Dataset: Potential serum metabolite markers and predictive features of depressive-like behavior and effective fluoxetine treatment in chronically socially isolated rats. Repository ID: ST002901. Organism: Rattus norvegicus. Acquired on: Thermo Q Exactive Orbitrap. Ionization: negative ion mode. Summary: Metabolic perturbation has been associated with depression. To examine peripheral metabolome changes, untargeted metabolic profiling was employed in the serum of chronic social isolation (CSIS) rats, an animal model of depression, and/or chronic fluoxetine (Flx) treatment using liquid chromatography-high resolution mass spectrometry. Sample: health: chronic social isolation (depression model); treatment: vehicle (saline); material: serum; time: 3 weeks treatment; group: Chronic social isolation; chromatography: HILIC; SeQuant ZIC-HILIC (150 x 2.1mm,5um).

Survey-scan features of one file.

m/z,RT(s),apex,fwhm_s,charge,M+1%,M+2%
145.015,283,2.0e4,50,-,-,-
179.883,283,2.0e4,13,-,-,-
661.111,283,1.9e4,17,-,-,-
109.042,283,1.6e4,37,-,-,-
134.898,283,1.2e4,43,-,-,-
563.055,286,4.4e5,17,1,23,-
134.896,286,3.5e5,30,-,-,-
137.037,286,2.8e5,13,1,9,-
136.893,286,8.0e4,33,-,-,-
202.041,286,6.0e4,30,-,-,-
152.036,286,4.8e4,20,-,-,-
279.989,286,4.7e4,27,-,-,-
108.047,286,4.2e4,27,-,-,-
135.896,286,3.7e4,33,-,-,-
212.036,286,3.1e4,20,-,-,-
448.989,286,2.9e4,20,-,-,-
512.086,286,2.9e4,17,-,-,-
350.045,286,2.8e4,13,-,-,-
132.901,286,2.2e4,23,-,-,-
125.874,286,1.8e4,27,-,-,-
169.835,286,1.7e4,17,-,-,-
203.038,289,2.4e5,30,1,9,-
446.994,289,2.4e5,30,-,-,-
150.999,289,5.0e4,73,-,-,-
431.076,289,3.0e4,20,-,-,-
183.005,289,2.9e4,66,-,-,-
93.047,289,2.6e4,13,-,-,-
242.013,289,2.3e4,13,-,-,-
297.062,289,1.9e4,36,-,-,-
172.063,289,1.3e4,30,-,-,-
182.032,289,1.1e4,16,-,-,-
86.000,293,2.4e5,13,-,-,-
299.077,293,1.5e5,20,-,-,-
387.050,293,1.3e5,17,-,-,-
173.058,293,1.1e5,16,-,-,-
246.992,293,7.9e4,20,-,-,-
206.014,293,6.4e4,16,-,-,-
294.102,293,5.3e4,16,-,-,-
293.124,293,3.1e4,20,-,-,-
554.317,293,3.0e4,13,-,-,-
567.317,293,2.7e4,20,-,-,-
135.031,293,1.8e4,37,-,-,-
133.015,293,1.1e4,16,-,-,-
110.001,293,1.0e4,36,-,-,-
296.980,296,5.8e4,13,-,-,-
410.016,296,2.6e4,13,-,-,-
531.150,296,2.3e4,16,-,-,-
400.098,296,1.1e4,16,-,-,-
134.048,299,1.4e5,16,-,-,-
218.067,299,1.4e5,26,-,-,-
130.052,299,9.5e4,40,-,-,-
220.977,299,5.4e4,27,-,-,-
143.072,299,1.3e4,33,-,-,-
536.080,299,1.1e4,27,-,-,-
254.994,303,9.5e4,23,-,-,-
247.063,303,4.6e4,37,-,-,-
259.018,303,2.9e4,17,-,-,-
255.004,303,2.7e4,23,-,-,-
189.998,303,2.1e4,70,-,-,-
158.047,303,2.1e4,50,-,-,-
375.194,303,2.0e4,26,-,-,-
386.066,303,1.9e4,37,-,-,-
531.854,303,1.6e4,20,-,-,-
230.997,306,5.3e5,23,1,9,4
185.023,306,3.3e5,27,1,6,31
195.052,306,2.2e5,50,-,-,-
86.000,306,2.1e5,13,-,-,-
149.047,306,1.9e5,30,-,-,-
71.014,306,1.3e5,27,-,-,-
323.071,306,1.2e5,20,1,11,-
176.018,306,9.5e4,20,-,-,-
239.078,306,9.0e4,23,-,-,-
188.003,306,8.3e4,20,-,-,-
131.036,306,8.2e4,23,-,-,-
553.302,306,7.2e4,20,1,36,-
63.747,306,5.8e4,23,-,-,-
212.042,306,4.3e4,27,-,-,-
263.058,306,3.1e4,30,-,-,-
378.159,306,2.2e4,33,-,-,-
237.062,306,2.2e4,27,-,-,-
162.024,306,2.2e4,23,-,-,-
175.033,306,1.8e4,30,-,-,-
373.039,306,1.8e4,13,-,-,-
325.096,306,1.6e4,47,-,-,-
175.017,306,1.6e4,17,-,-,-
439.161,306,1.6e4,17,-,-,-
347.135,306,1.5e4,23,-,-,-
220.083,306,1.5e4,13,-,-,-
200.003,306,1.5e4,17,-,-,-
277.074,306,1.2e4,33,-,-,-
112.989,306,1.2e4,27,-,-,-
305.060,306,1.2e4,13,-,-,-
146.984,306,1.1e4,50,-,-,-
352.144,306,1.1e4,37,-,-,-
262.062,306,9.2e3,23,-,-,-
254.996,309,1.0e5,20,-,-,-
254.971,309,9.3e4,23,-,-,-
248.078,309,3.8e4,27,-,-,-
569.156,309,3.3e4,13,-,-,-
365.120,309,3.3e4,17,-,-,-
260.002,309,2.5e4,30,-,-,-
533.166,309,2.3e4,20,-,-,-
417.177,309,1.9e4,36,-,-,-
254.874,309,1.8e4,23,-,-,-
348.112,309,1.8e4,33,-,-,-
168.982,309,1.7e4,30,-,-,-
297.153,309,1.5e4,50,-,-,-
373.114,309,1.4e4,30,-,-,-
173.007,309,1.3e4,47,-,-,-
90.020,309,1.2e4,23,-,-,-
88.041,309,8.4e3,20,-,-,-
308.074,313,4.6e5,17,1,10,-
335.110,313,2.2e5,17,1,13,-
458.088,313,1.3e5,17,1,22,-
351.104,313,1.2e5,17,-,-,-
265.083,313,1.1e5,17,1,16,-
250.068,313,8.2e4,20,-,-,-
115.922,313,7.7e4,113,-,-,-
305.033,313,6.2e4,23,-,-,-
421.110,313,5.7e4,20,-,-,-
433.158,313,5.2e4,13,-,-,-
125.073,313,5.2e4,17,-,-,-
204.052,313,4.5e4,23,-,-,-
146.029,313,4.4e4,34,-,-,-
93.010,313,3.5e4,34,-,-,-
339.054,313,3.1e4,30,-,-,-
127.053,313,2.9e4,20,-,-,-
156.031,313,2.3e4,27,-,-,-
272.050,313,2.3e4,17,-,-,-
155.047,313,2.1e4,27,-,-,-
169.063,313,2.0e4,17,-,-,-
383.081,313,1.5e4,47,-,-,-
400.082,313,1.3e4,17,-,-,-
319.228,313,8.4e3,20,-,-,-
245.114,316,3.9e5,20,1,10,-
122.977,316,3.4e5,93,-,-,-
157.028,316,2.8e5,13,-,-,-
167.057,316,1.9e5,17,-,-,-
219.069,316,1.6e5,13,-,-,-
132.031,316,1.1e5,23,-,-,-
159.025,316,1.1e5,13,-,-,-
235.063,316,9.3e4,17,-,-,-
145.063,316,5.2e4,17,-,-,-
211.083,316,4.9e4,17,-,-,-
161.047,316,4.7e4,37,-,-,-
146.967,316,4.5e4,43,-,-,-
186.042,316,4.1e4,40,-,-,-
421.136,316,3.3e4,17,-,-,-
223.050,316,3.2e4,17,-,-,-
234.067,316,3.1e4,13,-,-,-
218.072,316,3.0e4,13,-,-,-
308.110,316,2.8e4,17,-,-,-
507.223,316,2.6e4,20,-,-,-
143.084,316,2.1e4,17,-,-,-
249.079,316,1.7e4,17,-,-,-
232.083,316,1.5e4,27,-,-,-
262.075,316,1.3e4,13,-,-,-
165.057,316,1.3e4,30,-,-,-
188.070,316,1.3e4,13,-,-,-
112.042,316,1.3e4,27,-,-,-
185.013,319,3.0e5,20,1,4,6
411.108,319,6.1e4,20,-,-,-
119.948,319,4.7e4,40,-,-,-
234.008,319,4.7e4,17,-,-,-
89.047,319,3.8e4,30,-,-,-
263.077,319,3.2e4,70,-,-,-
438.127,319,3.1e4,20,-,-,-
539.286,319,2.8e4,27,-,-,-
245.031,319,2.3e4,17,-,-,-
413.105,319,2.3e4,13,-,-,-
162.979,319,2.1e4,54,-,-,-
94.926,319,2.1e4,30,-,-,-
255.088,319,1.8e4,17,-,-,-
211.047,319,1.7e4,93,-,-,-
87.007,319,1.6e4,47,-,-,-
124.016,319,1.2e4,20,-,-,-
89.003,323,7.2e4,47,-,-,-
92.929,323,3.4e4,37,-,-,-
206.050,323,3.4e4,34,-,-,-
323.060,323,2.5e4,20,-,-,-
165.078,323,2.4e4,13,-,-,-
218.997,323,2.4e4,13,-,-,-
239.056,323,2.1e4,13,-,-,-
286.039,323,1.3e4,17,-,-,-
173.046,323,1.2e4,47,-,-,-
140.011,323,1.1e4,90,-,-,-
86.000,326,3.1e5,47,-,-,-
456.072,326,1.1e5,17,-,-,-
431.142,326,5.5e4,17,-,-,-
337.039,326,5.3e4,20,-,-,-
312.975,326,2.3e4,20,-,-,-
343.140,326,2.1e4,30,-,-,-
182.023,326,1.8e4,20,-,-,-
197.007,326,1.7e4,43,-,-,-
187.098,326,1.5e4,57,-,-,-
285.956,326,1.5e4,14,-,-,-
233.028,326,1.1e4,47,-,-,-
191.995,326,9.5e3,40,-,-,-
164.976,326,9.5e3,23,-,-,-
472.067,329,4.6e5,17,1,18,3
331.078,329,3.6e5,17,1,14,-
419.094,329,3.1e5,20,1,15,-
363.105,329,1.7e5,20,1,14,-
100.935,329,1.1e5,126,-,-,-
521.072,329,1.1e5,17,1,26,-
148.042,329,1.1e5,20,-,-,-
197.046,329,1.0e5,20,-,-,-
162.840,329,8.9e4,27,-,-,-
160.843,329,7.9e4,34,-,-,-
406.963,329,7.6e4,20,-,-,-
244.060,329,6.6e4,17,-,-,-
367.045,329,6.4e4,24,-,-,-
480.126,329,5.2e4,17,-,-,-
371.006,329,4.9e4,17,-,-,-
391.100,329,3.9e4,20,-,-,-
390.098,329,3.6e4,14,-,-,-
280.036,329,3.3e4,13,-,-,-
291.098,329,3.2e4,20,-,-,-
418.111,329,2.8e4,14,-,-,-
187.862,329,2.7e4,30,-,-,-
294.065,329,2.7e4,23,-,-,-
373.002,329,2.5e4,17,-,-,-
357.075,329,2.3e4,17,-,-,-
571.142,329,2.2e4,14,-,-,-
569.253,329,2.2e4,14,-,-,-
341.080,329,2.2e4,17,-,-,-
123.010,329,2.1e4,14,-,-,-
495.118,329,2.1e4,17,-,-,-
307.969,329,2.0e4,17,-,-,-
194.961,329,1.9e4,27,-,-,-
401.083,329,1.8e4,13,-,-,-
509.217,329,1.7e4,17,-,-,-
196.055,329,1.7e4,57,-,-,-
141.869,329,1.6e4,34,-,-,-
353.200,329,1.3e4,40,-,-,-
548.377,329,1.3e4,20,-,-,-
555.238,329,1.3e4,14,-,-,-
116.922,329,1.2e4,57,-,-,-
111.021,333,2.9e5,20,1,5,-
110.026,333,2.7e5,17,-,-,-
230.115,333,2.3e5,20,1,10,-
487.132,333,2.1e5,13,-,-,-
200.057,333,1.6e5,17,-,-,-
375.130,333,1.4e5,20,1,18,-
152.036,333,1.2e5,13,-,-,-
140.036,333,1.1e5,20,-,-,-
122.026,333,1.0e5,17,-,-,-
523.108,333,8.9e4,17,-,-,-
404.966,333,7.8e4,20,-,-,-
474.184,333,4.1e4,27,-,-,-
279.023,333,4.1e4,14,-,-,-
89.016,333,3.9e4,34,-,-,-
82.030,333,3.8e4,17,-,-,-
311.050,333,3.8e4,13,-,-,-
60.767,333,3.1e4,13,-,-,-
525.106,333,2.9e4,13,-,-,-
164.837,333,2.9e4,27,-,-,-
293.110,333,2.9e4,20,-,-,-
124.042,333,2.8e4,24,-,-,-
153.032,333,2.6e4,27,-,-,-
357.055,333,2.5e4,17,-,-,-
280.950,333,2.4e4,17,-,-,-
365.066,333,2.4e4,13,-,-,-
408.961,333,2.3e4,14,-,-,-
69.761,333,1.9e4,17,-,-,-
187.110,333,1.9e4,24,-,-,-
72.268,333,1.3e4,13,-,-,-
471.096,333,1.2e4,30,-,-,-
468.973,333,1.1e4,13,-,-,-
165.907,333,9.8e3,34,-,-,-
147.067,333,9.7e3,37,-,-,-
123.972,336,2.0e5,17,-,-,-
475.066,336,9.7e4,13,-,-,-
513.136,336,9.6e4,13,-,-,-
244.029,336,7.4e4,20,-,-,-
583.255,336,5.2e4,13,-,-,-
318.021,336,5.1e4,13,-,-,-
505.077,336,4.5e4,13,-,-,-
150.024,336,3.9e4,20,-,-,-
469.001,336,3.1e4,13,-,-,-
380.175,336,2.8e4,110,-,-,-
758.356,336,2.5e4,13,-,-,-
397.067,336,2.3e4,17,-,-,-
135.031,336,2.2e4,34,-,-,-
133.015,336,1.7e4,47,-,-,-
145.042,336,1.3e4,20,-,-,-
91.974,336,1.3e4,30,-,-,-
125.874,336,1.1e4,30,-,-,-
160.041,340,5.2e5,20,-,-,-
424.103,340,4.4e5,17,1,16,-
173.010,340,2.1e5,20,-,-,-
536.209,340,1.8e5,14,1,25,-
71.014,340,1.2e5,24,-,-,-
481.002,340,9.0e4,17,-,-,-
246.992,340,8.0e4,20,-,-,-
152.999,340,6.7e4,14,-,-,-
159.034,340,3.9e4,13,-,-,-
525.270,340,3.4e4,14,-,-,-
332.062,340,2.9e4,17,-,-,-
324.975,340,2.5e4,20,-,-,-
60.000,340,1.9e4,17,-,-,-
111.010,340,1.6e4,56,-,-,-
204.945,340,1.3e4,47,-,-,-
119.038,340,1.3e4,24,-,-,-
138.972,340,1.1e4,34,-,-,-
261.007,343,3.3e5,20,1,10,5
269.067,343,3.2e5,17,1,14,-
188.987,343,1.0e5,17,-,-,-
158.047,343,9.7e4,27,-,-,-
135.972,343,7.6e4,102,-,-,-
472.001,343,5.4e4,17,-,-,-
145.052,343,3.8e4,110,-,-,-
755.290,343,3.3e4,13,-,-,-
233.048,343,2.7e4,50,-,-,-
79.957,343,2.6e4,27,-,-,-
120.998,343,1.3e4,57,-,-,-
188.046,343,1.3e4,70,-,-,-
414.096,343,1.2e4,17,-,-,-
265.011,343,1.1e4,13,-,-,-
473.181,346,1.3e5,17,-,-,-
533.144,346,1.1e5,17,-,-,-
567.129,346,7.0e4,13,-,-,-
236.971,346,5.6e4,20,-,-,-
105.017,346,1.3e4,17,-,-,-
173.058,350,5.4e5,20,1,6,11
232.976,350,3.8e5,13,-,-,-
308.117,350,3.4e5,33,1,13,4
389.120,350,2.2e5,20,1,19,-
619.272,350,1.6e5,17,1,26,-
231.099,350,1.3e5,23,1,12,-
282.134,350,1.0e5,17,1,20,-
235.069,350,9.7e4,13,-,-,-
507.165,350,9.1e4,13,-,-,-
206.083,350,8.8e4,20,-,-,-
208.062,350,7.8e4,20,-,-,-
157.038,350,7.2e4,13,-,-,-
653.257,350,5.8e4,13,-,-,-
362.101,350,5.2e4,17,-,-,-
470.349,350,4.5e4,17,-,-,-
311.077,350,3.9e4,13,-,-,-
109.031,350,3.4e4,13,-,-,-
263.023,350,2.0e4,17,-,-,-
164.073,350,1.8e4,27,-,-,-
411.103,350,9.4e3,17,-,-,-
92.035,353,3.0e5,74,-,-,-
336.152,353,1.2e5,17,-,-,-
71.014,353,1.0e5,13,-,-,-
155.047,353,8.6e4,20,-,-,-
138.032,353,4.1e4,47,-,-,-
502.157,353,4.1e4,17,-,-,-
186.093,353,3.9e4,20,-,-,-
432.151,353,3.7e4,17,-,-,-
144.083,353,3.6e4,17,-,-,-
364.017,353,3.6e4,40,-,-,-
276.018,353,2.4e4,23,-,-,-
399.147,353,2.4e4,13,-,-,-
69.009,353,2.0e4,109,-,-,-
188.094,353,1.7e4,13,-,-,-
157.052,353,1.2e4,27,-,-,-
172.062,353,1.1e4,30,-,-,-
106.006,353,9.8e3,13,-,-,-
444.333,356,4.5e4,13,-,-,-
773.535,356,2.3e4,20,-,-,-
292.086,356,1.3e4,13,-,-,-
251.086,360,1.5e5,13,1,13,-
805.417,360,1.4e5,20,1,52,-
204.052,360,1.3e5,17,-,-,-
185.057,360,3.7e4,23,-,-,-
745.502,360,1.7e4,13,-,-,-
103.041,363,4.2e5,43,-,-,-
144.047,363,2.5e5,20,-,-,-
188.036,363,2.3e5,20,-,-,-
347.098,363,1.0e5,13,-,-,-
280.078,363,8.6e4,20,-,-,-
89.002,363,6.2e4,23,-,-,-
137.037,363,5.9e4,17,-,-,-
315.083,363,4.8e4,13,-,-,-
190.073,363,4.6e4,23,-,-,-
481.183,363,4.1e4,16,1,37,-
332.073,363,3.4e4,20,-,-,-
747.518,363,3.1e4,20,1,70,-
181.018,363,2.8e4,23,-,-,-
261.073,363,2.5e4,17,-,-,-
359.134,363,2.4e4,36,-,-,-
135.031,363,2.3e4,30,-,-,-
230.013,363,2.1e4,13,-,-,-
601.265,363,2.0e4,20,-,-,-
305.054,363,1.9e4,20,-,-,-
156.006,363,1.5e4,53,-,-,-
218.081,363,1.5e4,16,-,-,-
164.048,363,9.9e3,26,-,-,-
112.987,366,5.4e5,20,-,-,-
86.000,366,3.4e5,26,-,-,-
328.117,366,2.8e5,23,1,14,29
510.230,366,1.9e5,16,1,19,-
280.086,366,1.6e5,16,1,8,-
152.109,366,1.2e5,20,1,12,-
71.014,366,1.2e5,23,-,-,-
89.047,366,9.2e4,16,-,-,-
178.881,366,6.0e4,23,-,-,-
